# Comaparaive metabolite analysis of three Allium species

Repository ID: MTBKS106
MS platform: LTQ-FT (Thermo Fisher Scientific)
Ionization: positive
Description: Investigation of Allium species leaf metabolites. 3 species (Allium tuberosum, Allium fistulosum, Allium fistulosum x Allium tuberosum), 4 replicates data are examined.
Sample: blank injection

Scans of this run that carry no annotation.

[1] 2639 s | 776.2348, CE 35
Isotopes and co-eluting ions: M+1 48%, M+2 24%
m/z,INTENSITY (%)
768.181,46.63
759.432,37.18
758.440,72.66
757.643,65.67
753.625,50.49
746.614,23.32
740.750,97.22
739.687,15.61
732.400,18.02
731.262,14.28
729.966,21.90
727.657,11.69
719.510,14.98
708.379,44.19
702.595,88.92
701.789,78.47
686.165,14.29
680.473,18.16
645.634,95.61
631.329,100.00
617.858,14.69
609.658,14.70
577.894,38.89
551.051,13.05
535.031,13.07
533.583,14.01
519.178,15.12
503.120,86.18
497.089,13.21
493.429,14.99
482.948,16.21
429.290,32.37
421.332,34.62
370.958,79.54
365.447,13.67
355.088,21.23

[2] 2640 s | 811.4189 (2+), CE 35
m/z,INTENSITY (%)
1223.590,2.14
1222.573,5.14
1221.538,6.14
1166.688,2.90
1165.516,9.50
1164.481,16.33
1066.558,4.59
1065.549,6.59
995.545,2.42
994.503,3.98
801.729,6.66
794.096,3.97
793.135,8.42
789.148,3.25
788.463,7.89
787.852,10.38
737.501,17.88
736.558,100.00
728.548,2.25
727.614,4.72
723.646,2.43
722.626,14.17
681.471,2.22
680.499,31.47
679.848,27.78
666.547,9.56
665.773,8.36

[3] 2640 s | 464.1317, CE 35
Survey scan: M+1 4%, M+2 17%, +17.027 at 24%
m/z,INTENSITY (%)
454.847,8.81
449.012,2.17
446.334,18.38
445.440,15.84
433.406,3.11
428.230,2.97
417.452,3.67
415.346,2.08
404.314,2.62
227.167,5.67
212.934,4.09
211.107,9.93
210.070,9.75
209.128,73.34
208.096,19.31
207.081,12.54
196.134,5.84
195.050,100.00
194.031,26.20
193.034,23.99
192.147,2.88
191.003,2.78
149.036,2.24

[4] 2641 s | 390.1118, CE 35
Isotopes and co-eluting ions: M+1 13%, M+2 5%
m/z,INTENSITY (%)
382.078,8.42
380.883,18.07
380.201,15.66
378.320,23.12
376.229,31.03
374.992,11.74
374.113,24.16
372.283,97.02
371.214,32.42
366.716,11.38
359.388,9.38
358.303,7.31
357.305,8.27
354.309,32.06
348.931,18.36
344.330,15.65
331.313,10.30
330.406,7.29
321.943,48.44
319.256,9.59
312.360,15.91
308.123,100.00
306.197,10.10
305.074,11.72
298.051,10.96
290.989,10.33
283.762,10.53
281.326,9.74
277.114,11.88
261.935,16.66
251.197,18.93
249.243,7.20
215.000,17.60
165.180,25.42
162.113,10.20
137.177,26.64

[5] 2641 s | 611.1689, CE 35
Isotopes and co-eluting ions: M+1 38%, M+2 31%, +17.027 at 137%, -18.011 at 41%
m/z,INTENSITY (%)
593.302,5.80
592.255,3.83
579.307,6.82
578.186,36.55
450.292,16.28
449.250,93.16
448.249,45.51
438.279,2.81
437.193,10.66
436.309,7.44
435.188,2.87
414.335,2.64
399.253,13.40
398.289,100.00
397.278,41.82
381.305,2.62
370.291,2.09
369.203,10.88
368.206,6.67
367.250,3.50
366.282,13.22
365.276,7.34
337.214,2.40
237.124,5.00
236.238,6.75
224.034,2.58
196.156,5.78
195.155,9.07

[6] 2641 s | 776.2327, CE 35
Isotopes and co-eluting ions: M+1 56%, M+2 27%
m/z,INTENSITY (%)
758.751,9.83
757.924,32.71
744.850,11.39
743.825,7.01
740.713,20.97
739.975,45.26
731.473,6.07
729.597,24.94
702.791,31.08
702.017,100.00
700.605,7.36
686.726,14.84
677.765,6.18
650.197,28.05
645.599,38.35
631.411,7.25
627.803,5.84
563.043,10.01
549.782,7.86
538.384,7.51
529.670,9.15
519.237,5.10
488.994,8.72
486.411,10.70
469.072,5.96
455.961,7.17
449.270,5.52
430.115,11.51
429.103,24.84
421.481,21.67
381.021,6.85
371.077,8.48
339.205,9.86
308.241,6.81
297.277,6.52
281.135,24.60

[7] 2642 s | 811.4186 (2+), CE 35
m/z,INTENSITY (%)
1222.617,5.97
1221.544,9.97
1166.642,5.15
1165.547,14.54
1164.535,28.20
1066.533,6.65
1065.513,10.74
995.549,3.83
994.553,7.49
802.548,2.53
801.568,9.95
794.983,2.91
793.498,9.85
792.745,3.40
789.042,8.73
788.080,30.66
738.039,4.93
737.070,100.00
736.295,79.98
728.489,4.22
727.727,7.75
723.560,5.11
722.726,23.41
681.389,2.16
680.468,50.98
679.824,45.75
671.171,2.40
667.060,3.99
666.061,18.63
657.758,2.19
626.385,2.67
555.337,2.44
538.386,3.44
456.299,2.13
439.115,3.19
308.067,4.51

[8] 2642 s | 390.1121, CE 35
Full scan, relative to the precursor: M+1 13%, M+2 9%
m/z,INTENSITY (%)
381.155,2.31
372.154,40.77
371.371,7.45
341.250,3.31
322.183,2.03
307.996,8.08
297.964,100.00
297.066,48.44
282.212,12.12
281.157,7.02
251.219,2.28
224.157,8.22
222.993,6.06
167.983,3.45
166.871,3.59
150.118,7.28
149.136,11.78
133.039,3.63

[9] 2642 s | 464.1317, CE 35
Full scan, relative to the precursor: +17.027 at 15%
m/z,INTENSITY (%)
446.123,13.81
445.146,16.66
441.210,2.02
432.046,2.37
428.287,4.49
427.413,4.48
422.667,2.48
418.388,3.48
417.445,3.86
379.285,2.48
331.187,2.19
228.786,2.39
227.112,13.51
226.191,6.16
224.924,2.86
213.197,5.69
212.193,4.39
211.000,16.56
210.035,19.62
209.015,98.10
208.002,31.57
207.013,7.93
196.140,12.45
195.101,100.00
194.080,55.37
193.056,29.25
192.158,6.70
177.014,3.45
151.034,4.71
135.039,2.07

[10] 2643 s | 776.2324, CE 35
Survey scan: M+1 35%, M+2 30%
m/z,INTENSITY (%)
774.674,10.86
760.498,6.65
759.758,8.66
758.820,45.70
757.808,23.11
755.104,22.13
754.020,12.04
753.360,12.07
746.104,6.74
742.892,14.00
740.710,32.96
739.926,31.42
729.405,8.62
721.153,12.82
713.638,10.85
702.956,9.32
701.890,100.00
688.036,63.09
674.289,13.88
671.992,9.18
645.756,22.23
611.332,7.07
521.320,11.55
502.937,68.12
445.037,18.30
442.291,8.34
428.900,62.74
370.918,25.54
355.168,15.97
339.143,8.48
324.997,13.44
298.888,8.45
297.047,11.00
281.102,32.06
275.269,6.87
267.108,13.89

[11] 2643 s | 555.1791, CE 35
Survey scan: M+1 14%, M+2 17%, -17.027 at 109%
m/z,INTENSITY (%)
549.217,14.10
548.279,30.57
547.097,7.09
544.102,7.12
542.801,42.99
540.621,27.37
539.649,36.08
538.350,100.00
537.446,58.74
536.346,49.58
534.321,21.20
531.542,7.76
529.828,15.23
529.159,10.96
526.660,10.72
523.019,18.30
518.535,10.32
508.522,10.13
498.928,12.32
497.303,10.15
496.653,9.91
491.846,15.88
491.015,26.68
484.543,9.00
482.361,6.96
467.103,17.83
465.051,9.94
461.039,8.47
458.288,11.93
457.436,8.47
455.004,11.94
427.932,20.51
419.244,7.59
407.200,13.67
393.381,7.45
379.328,9.66

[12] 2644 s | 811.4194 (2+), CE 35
m/z,INTENSITY (%)
1358.687,2.07
1222.603,5.76
1221.564,6.37
1166.573,3.96
1165.523,10.30
1164.560,17.81
1066.514,4.45
1065.561,7.34
995.428,2.22
994.464,4.24
802.060,4.40
801.370,3.52
794.057,4.82
793.174,6.49
789.166,3.77
788.128,18.58
737.500,22.36
736.607,100.00
727.600,3.81
723.034,8.42
722.386,7.34
681.045,10.89
680.078,53.12
671.623,3.07
666.454,4.68
665.849,8.17
308.181,3.01

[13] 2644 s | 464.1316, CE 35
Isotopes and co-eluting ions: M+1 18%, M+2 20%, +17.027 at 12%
m/z,INTENSITY (%)
462.011,2.06
448.303,2.39
447.248,2.37
446.406,15.71
445.333,23.14
435.460,2.05
431.870,3.54
427.944,4.46
423.142,3.83
422.382,4.93
418.156,4.88
403.794,2.64
401.787,3.39
392.266,2.11
350.698,2.63
282.139,5.40
280.154,4.01
226.975,11.48
226.058,3.20
214.170,2.10
213.018,5.58
211.119,15.00
210.133,16.24
209.075,93.70
208.052,26.37
207.072,11.19
196.035,8.78
194.973,100.00
194.033,35.84
193.113,26.46
192.090,5.90
191.204,2.10
179.025,4.48
134.981,2.07

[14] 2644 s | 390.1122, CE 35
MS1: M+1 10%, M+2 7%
m/z,INTENSITY (%)
385.122,10.17
381.116,37.28
376.064,28.93
375.267,6.03
372.393,100.00
371.423,35.55
367.929,11.16
363.964,6.75
346.366,9.16
345.062,7.92
344.046,15.69
334.230,5.02
332.151,10.87
330.370,9.67
321.990,20.51
320.790,5.03
319.286,7.22
314.141,7.00
312.995,4.48
308.027,77.93
281.245,5.95
265.090,6.14
264.105,5.66
253.220,7.07
251.232,9.72
248.283,7.21
221.141,9.28
217.116,9.14
209.038,5.27
165.120,14.50
153.170,8.01
151.051,5.98
137.065,27.29
135.895,6.08
135.102,16.33
121.133,4.49

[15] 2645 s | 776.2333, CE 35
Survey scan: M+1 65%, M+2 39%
m/z,INTENSITY (%)
760.968,8.15
759.489,19.75
758.609,80.62
757.475,67.48
753.676,16.16
752.696,20.54
747.569,14.37
745.784,9.84
740.543,45.92
739.850,17.93
729.653,11.10
704.133,10.13
702.021,100.00
699.829,9.45
688.375,25.29
682.206,8.04
645.919,31.49
645.254,16.80
631.756,27.64
610.230,16.93
567.057,8.87
543.479,8.34
533.057,8.58
503.070,11.40
486.428,8.19
444.857,11.80
429.018,20.09
376.917,9.22
370.781,9.74
358.142,9.30
356.037,10.77
326.993,9.12
281.164,21.20
269.082,9.44
267.086,9.69
265.166,20.36

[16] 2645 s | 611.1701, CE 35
m/z,INTENSITY (%)
593.228,5.22
592.319,4.22
579.335,7.17
578.326,30.93
450.191,12.15
449.205,100.00
448.183,37.60
437.217,11.98
436.284,7.35
435.217,3.60
414.372,2.05
399.300,15.47
398.216,91.70
397.211,44.48
369.163,9.27
368.144,5.27
367.205,3.79
366.329,8.72
337.210,2.58
237.261,3.09
236.164,6.45
224.161,2.50
196.113,5.89
195.067,13.24
174.160,3.78

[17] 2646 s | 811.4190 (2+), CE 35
m/z,INTENSITY (%)
1222.527,4.53
1221.516,7.37
1166.644,4.24
1165.576,10.14
1164.529,16.13
1066.518,4.49
1065.499,8.21
994.486,5.20
801.715,6.29
793.569,9.00
792.741,2.75
788.780,13.04
787.932,11.98
737.492,18.58
736.560,100.00
728.619,2.29
727.631,4.27
723.054,5.87
722.383,9.25
681.541,2.33
680.924,8.06
680.071,52.25
666.513,7.16
665.807,8.15
439.122,2.10
308.118,2.34

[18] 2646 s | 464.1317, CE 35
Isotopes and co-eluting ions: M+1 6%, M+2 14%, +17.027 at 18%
m/z,INTENSITY (%)
455.344,6.34
447.008,3.70
446.285,13.70
445.337,21.68
442.736,2.33
435.113,2.35
431.905,2.42
428.064,9.63
403.435,2.38
394.210,2.06
381.195,3.28
363.750,3.02
312.239,2.26
251.001,2.97
235.917,2.01
227.018,7.52
226.283,5.25
213.024,2.22
211.989,3.75
211.099,19.85
210.092,13.06
209.086,87.16
208.218,28.17
207.124,20.81
196.051,5.92
195.090,100.00
194.068,24.65
193.069,28.32
192.193,5.69
191.156,3.80
179.188,2.87

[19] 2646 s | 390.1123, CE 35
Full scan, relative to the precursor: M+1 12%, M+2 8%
m/z,INTENSITY (%)
382.047,20.10
381.326,12.39
375.782,24.45
375.006,22.88
372.283,52.78
371.308,46.78
368.074,30.71
366.340,8.78
360.271,8.14
358.408,9.50
357.146,4.99
350.940,5.62
347.224,11.26
346.260,7.64
343.893,6.14
325.384,5.62
321.952,24.16
319.316,36.77
318.214,11.10
310.122,4.74
308.091,100.00
307.286,12.92
297.366,6.93
279.239,5.51
266.322,5.05
243.060,11.98
223.070,5.60
203.200,5.80
164.926,31.62
164.045,35.74
154.983,9.22
137.912,13.13
137.019,59.23
135.831,5.84
134.908,6.41
122.865,13.01

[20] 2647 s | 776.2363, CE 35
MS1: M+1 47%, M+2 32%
m/z,INTENSITY (%)
763.641,14.77
760.239,10.27
759.513,10.63
758.178,26.42
757.403,25.54
753.375,10.57
743.681,14.45
741.796,10.13
740.769,27.95
739.327,26.64
733.371,25.12
730.067,14.28
729.135,10.61
721.848,12.81
717.840,13.02
702.955,26.10
702.078,95.17
688.478,14.20
687.573,9.91
645.540,100.00
587.691,16.59
577.298,11.02
564.382,19.38
551.788,9.45
534.886,13.00
510.287,11.91
502.943,17.57
501.225,15.77
491.291,10.33
457.854,17.70
445.162,12.81
429.345,17.66
397.024,10.16
389.216,19.06
281.133,25.93
248.970,14.11

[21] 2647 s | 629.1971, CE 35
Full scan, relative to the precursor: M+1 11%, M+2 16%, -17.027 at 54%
m/z,INTENSITY (%)
619.341,6.41
613.234,16.08
611.263,45.92
610.299,52.44
609.022,10.28
601.213,8.40
599.907,20.01
593.621,46.80
592.480,12.54
591.015,16.49
582.633,14.17
581.910,8.01
577.734,8.67
543.861,12.30
519.108,6.92
506.254,7.17
465.009,7.11
463.249,6.70
445.734,82.57
442.023,6.63
429.833,11.35
426.877,28.39
417.384,6.60
415.221,7.24
400.452,8.00
372.019,100.00
370.965,71.24
356.076,52.88
355.028,39.16
341.216,7.10
300.077,8.80
268.016,12.42
267.063,21.86
224.156,8.04
223.154,46.44
207.093,23.22

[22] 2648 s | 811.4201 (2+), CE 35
m/z,INTENSITY (%)
1223.611,2.13
1222.521,5.92
1221.549,6.93
1166.544,2.60
1165.543,10.04
1164.563,14.66
1066.534,2.91
1065.445,6.50
994.440,3.44
801.652,6.12
794.160,3.77
793.266,5.59
788.908,5.36
788.063,14.53
737.507,14.01
736.573,100.00
728.127,4.36
723.622,3.54
722.680,13.37
680.566,27.54
679.867,31.13
667.018,2.24
666.078,10.57
308.281,2.46

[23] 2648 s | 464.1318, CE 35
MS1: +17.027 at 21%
m/z,INTENSITY (%)
454.927,11.18
448.862,2.17
447.142,2.71
446.256,11.45
445.297,11.92
435.291,5.02
428.244,5.00
427.500,2.36
418.001,3.77
417.112,2.26
390.325,3.15
282.223,2.34
226.864,6.23
220.978,2.26
213.093,4.95
212.032,2.17
211.079,20.65
210.069,15.70
209.063,100.00
208.179,24.84
207.128,9.61
196.138,6.69
195.093,96.34
194.032,27.25
192.974,34.89
192.149,5.02
191.014,2.22
179.091,4.96
177.061,2.75

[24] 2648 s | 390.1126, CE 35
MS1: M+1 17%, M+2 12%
m/z,INTENSITY (%)
381.657,4.29
376.118,6.43
375.075,24.73
374.137,5.22
372.370,59.47
371.223,42.09
366.325,4.95
361.655,22.71
360.366,3.57
353.378,10.36
348.734,24.39
347.210,9.38
346.359,3.76
345.312,4.04
344.282,19.74
343.235,11.88
337.114,5.83
332.354,7.74
322.177,6.30
313.748,4.93
307.930,100.00
304.182,5.58
301.909,7.72
291.154,5.21
279.054,3.89
270.204,7.42
264.143,5.65
251.159,5.33
207.044,6.82
196.211,4.39
172.169,7.99
165.137,12.12
164.106,15.44
152.138,7.33
137.015,23.17
119.160,5.82

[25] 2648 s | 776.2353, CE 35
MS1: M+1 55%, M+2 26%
m/z,INTENSITY (%)
760.367,9.98
758.110,51.17
757.078,28.93
755.616,9.35
748.250,10.34
744.531,14.93
743.552,11.80
740.341,100.00
739.370,26.90
734.061,11.41
727.315,10.00
702.693,11.94
702.004,92.53
693.849,16.06
687.787,20.91
648.573,13.65
645.417,19.45
634.451,29.27
631.523,21.69
630.404,10.80
610.213,11.59
608.207,16.52
592.199,17.21
577.232,20.09
535.155,10.60
518.983,13.40
505.171,11.27
503.068,57.32
444.867,12.19
429.035,13.24
370.969,31.40
355.010,39.84
339.178,25.27
308.331,13.24
281.214,56.88
266.918,14.61

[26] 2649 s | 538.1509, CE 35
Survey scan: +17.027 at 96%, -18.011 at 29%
m/z,INTENSITY (%)
531.451,8.98
522.322,39.06
521.608,29.71
520.728,100.00
519.511,92.68
515.537,12.29
510.287,16.35
501.747,32.15
496.370,19.87
495.075,11.90
493.342,8.17
492.184,10.36
491.338,26.68
481.367,14.93
479.670,13.05
478.414,9.11
469.778,20.89
466.368,14.05
464.087,9.75
439.206,11.08
425.871,11.58
425.036,10.38
417.068,15.70
408.778,16.72
407.177,17.29
364.432,8.47
352.398,10.17
351.267,13.04
350.385,8.73
341.269,9.32
336.175,10.52
310.154,11.24
283.285,17.35
276.181,9.66
269.123,15.52
252.892,8.46

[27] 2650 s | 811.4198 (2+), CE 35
m/z,INTENSITY (%)
1222.550,4.29
1221.557,9.54
1166.507,2.35
1165.547,10.59
1164.556,18.57
1066.473,4.10
1065.471,5.80
995.550,2.12
994.390,3.66
801.711,7.60
794.000,3.58
793.136,6.61
788.534,10.18
787.772,10.44
737.511,20.65
736.579,100.00
728.502,3.20
727.644,4.98
723.485,2.94
722.620,12.43
681.027,10.39
680.103,51.76
666.599,7.14
665.750,6.86
538.167,2.10
308.206,3.22

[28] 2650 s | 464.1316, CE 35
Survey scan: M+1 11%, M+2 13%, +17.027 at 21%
m/z,INTENSITY (%)
457.302,2.31
456.024,2.55
448.822,5.82
446.349,9.42
445.407,34.11
437.918,2.12
427.766,5.40
421.436,2.24
413.149,2.24
403.152,4.16
387.668,2.19
352.035,2.35
296.158,2.38
290.678,2.62
254.263,2.54
249.837,6.67
236.133,3.14
226.943,12.37
225.902,3.74
225.015,5.08
213.057,2.49
211.032,13.64
210.070,12.74
209.065,100.00
208.091,30.49
207.147,12.07
196.063,12.54
195.133,95.46
193.036,31.18
192.020,5.05
191.098,6.33
183.082,2.34
179.192,5.06

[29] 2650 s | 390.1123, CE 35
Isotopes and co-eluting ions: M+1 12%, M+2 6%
m/z,INTENSITY (%)
382.298,3.38
378.064,3.74
376.077,3.00
375.082,6.21
372.434,18.01
371.806,53.61
362.245,7.56
354.379,5.34
343.891,6.40
331.936,3.81
329.295,2.64
326.261,2.87
321.980,20.46
316.798,3.50
312.379,3.48
307.994,55.47
305.102,6.21
302.096,3.94
299.952,3.56
298.082,100.00
297.070,30.47
287.190,5.83
282.080,21.70
281.167,3.25
254.872,4.11
251.282,6.93
223.993,10.01
207.166,9.20
202.256,3.12
167.951,3.49
166.950,4.78
150.112,4.35
149.133,11.03
137.130,10.42
132.947,3.32
120.130,7.53

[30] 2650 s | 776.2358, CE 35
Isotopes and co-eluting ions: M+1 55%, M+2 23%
m/z,INTENSITY (%)
766.552,14.36
759.645,20.61
758.401,13.15
757.683,29.93
757.056,19.04
754.010,47.46
753.185,20.45
740.751,49.85
739.739,25.42
733.529,12.87
729.693,24.60
702.603,47.68
701.842,100.00
692.388,20.64
688.814,26.25
678.461,26.93
663.441,28.08
646.190,31.59
645.439,68.36
641.605,22.42
629.254,18.01
593.807,14.05
555.209,13.27
553.717,24.63
538.269,26.54
503.197,23.06
502.576,39.97
495.075,15.94
490.297,11.57
445.037,15.33
429.022,34.64
371.001,52.54
355.062,13.43
341.144,22.27
281.060,51.12
267.101,28.59

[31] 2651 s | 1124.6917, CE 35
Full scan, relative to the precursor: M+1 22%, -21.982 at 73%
m/z,INTENSITY (%)
1106.652,28.10
1105.566,9.03
1096.667,3.29
1067.741,6.02
1066.681,100.00
1065.819,58.69
1038.666,3.66
995.642,7.70
994.661,5.95
899.541,2.11
864.452,2.55

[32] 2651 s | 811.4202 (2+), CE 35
m/z,INTENSITY (%)
1222.581,4.59
1221.622,6.09
1166.628,3.00
1165.591,9.62
1164.558,16.17
1066.455,4.33
1065.479,5.80
994.579,2.96
801.640,5.72
794.123,4.56
793.169,7.12
788.507,12.06
787.843,7.28
737.491,18.10
736.576,100.00
727.800,3.84
722.634,11.40
681.032,6.66
680.125,48.41
671.314,2.69
666.564,8.98
665.828,5.85
555.304,2.13
308.188,2.32

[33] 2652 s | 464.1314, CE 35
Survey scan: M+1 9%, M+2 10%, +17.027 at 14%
m/z,INTENSITY (%)
454.769,2.09
447.863,2.06
446.524,8.23
445.413,19.64
428.153,3.50
427.103,2.69
423.084,2.73
419.204,3.58
418.298,5.08
380.744,2.22
372.058,6.26
291.109,2.28
228.021,2.87
227.029,10.24
226.155,5.20
224.112,2.14
212.994,2.42
211.075,19.51
210.096,19.67
209.024,92.19
208.085,42.24
207.121,15.41
196.128,11.11
195.060,100.00
194.165,46.36
193.127,22.00

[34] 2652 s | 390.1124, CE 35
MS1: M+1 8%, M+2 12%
m/z,INTENSITY (%)
380.936,45.12
375.711,5.10
374.429,30.42
372.417,97.56
371.402,66.60
361.432,8.72
359.063,5.38
358.174,9.66
355.754,12.85
354.209,9.27
348.849,16.00
347.268,9.62
344.353,8.58
341.266,19.95
325.247,8.73
321.888,61.67
319.143,5.43
318.393,7.15
308.133,100.00
301.951,7.32
297.974,88.82
296.924,17.36
289.197,12.66
282.010,11.65
280.070,6.05
279.090,5.11
277.296,25.76
273.344,6.50
252.246,5.36
224.030,15.44
193.038,6.62
165.178,12.54
164.075,7.71
150.110,11.27
137.103,16.37
119.115,7.35

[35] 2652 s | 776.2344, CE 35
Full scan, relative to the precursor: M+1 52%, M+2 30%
m/z,INTENSITY (%)
766.762,18.79
760.689,22.00
758.360,9.50
757.440,37.08
753.731,32.59
740.518,23.51
739.418,46.12
729.178,15.10
702.245,100.00
693.351,12.71
688.844,25.42
688.009,15.10
683.463,19.58
663.152,11.65
660.128,10.46
645.746,77.25
631.098,18.41
612.477,12.07
603.830,15.97
597.171,13.00
546.360,14.25
532.203,9.88
518.972,22.69
505.143,15.12
502.960,14.89
497.509,14.15
444.676,11.24
429.078,41.46
409.273,9.94
394.996,8.92
370.900,57.71
342.759,8.92
325.309,11.05
296.279,10.71
281.145,47.97
266.970,21.14

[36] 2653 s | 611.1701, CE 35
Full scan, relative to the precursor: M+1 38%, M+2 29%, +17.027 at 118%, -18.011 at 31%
m/z,INTENSITY (%)
593.182,3.52
592.266,3.75
579.390,7.25
578.292,30.88
577.663,3.77
450.184,18.48
449.177,98.78
448.166,48.66
437.213,14.00
436.215,8.48
435.338,2.52
414.347,2.11
399.270,19.26
398.279,100.00
397.264,48.07
381.187,2.24
369.242,9.69
368.206,6.43
367.213,3.23
366.329,14.53
365.150,5.40
337.158,2.88
237.245,3.97
236.192,7.31
196.156,6.58
195.179,12.45

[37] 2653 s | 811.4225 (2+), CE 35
m/z,INTENSITY (%)
1222.645,4.24
1221.659,7.11
1166.603,5.13
1165.515,11.98
1164.527,17.31
1066.603,3.69
1065.466,7.86
995.508,2.40
994.476,4.02
801.721,6.77
794.006,5.44
793.199,6.80
788.620,11.43
787.848,12.29
737.512,21.46
736.601,100.00
728.448,2.27
727.609,3.60
723.065,10.13
722.365,5.91
681.006,8.06
680.148,49.90
666.530,9.80
665.775,7.62
308.294,2.71

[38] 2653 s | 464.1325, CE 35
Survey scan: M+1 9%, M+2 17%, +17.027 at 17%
m/z,INTENSITY (%)
455.034,6.05
448.800,4.88
446.390,11.46
445.399,22.92
438.358,2.07
435.518,2.19
428.317,3.61
427.408,5.79
422.816,2.15
417.507,3.66
336.044,2.41
229.108,2.08
226.981,18.12
225.088,2.07
213.104,2.94
211.091,17.36
209.056,69.73
208.133,28.76
207.105,10.30
196.043,11.92
195.097,100.00
194.122,35.06
193.077,30.91
192.158,7.96
179.042,3.36
135.102,3.90

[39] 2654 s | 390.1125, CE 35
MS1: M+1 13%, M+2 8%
m/z,INTENSITY (%)
382.154,14.61
377.993,5.08
376.046,15.26
374.976,16.72
372.255,59.52
371.366,58.20
368.070,11.18
363.438,10.96
362.373,17.33
360.300,9.22
354.353,8.16
349.380,5.45
346.968,6.65
346.253,7.20
344.312,12.52
343.387,13.06
334.880,15.52
331.208,9.78
324.883,5.56
321.908,15.76
313.377,9.50
311.695,7.03
307.924,100.00
292.031,6.38
289.130,8.44
282.148,6.28
279.180,9.12
264.123,8.78
251.167,8.87
220.249,5.44
207.051,12.23
200.812,6.49
192.083,7.08
165.031,37.72
164.085,24.15
137.086,28.69

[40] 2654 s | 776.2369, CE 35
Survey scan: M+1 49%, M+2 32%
m/z,INTENSITY (%)
763.726,25.10
761.051,12.05
759.667,25.66
758.328,51.51
757.616,16.94
753.325,31.15
751.482,21.23
747.323,8.62
745.645,8.41
743.240,8.21
740.711,75.93
740.107,27.64
728.805,28.64
724.461,14.03
719.311,15.27
702.187,62.50
689.183,12.44
687.879,8.80
645.640,62.11
624.008,13.44
594.860,17.61
555.473,9.20
532.218,21.92
519.254,25.39
502.969,55.08
466.313,9.12
445.012,9.92
429.321,20.80
373.086,10.78
370.821,23.78
355.049,16.41
341.041,15.43
325.061,10.72
281.105,100.00
267.076,15.15
251.230,9.28
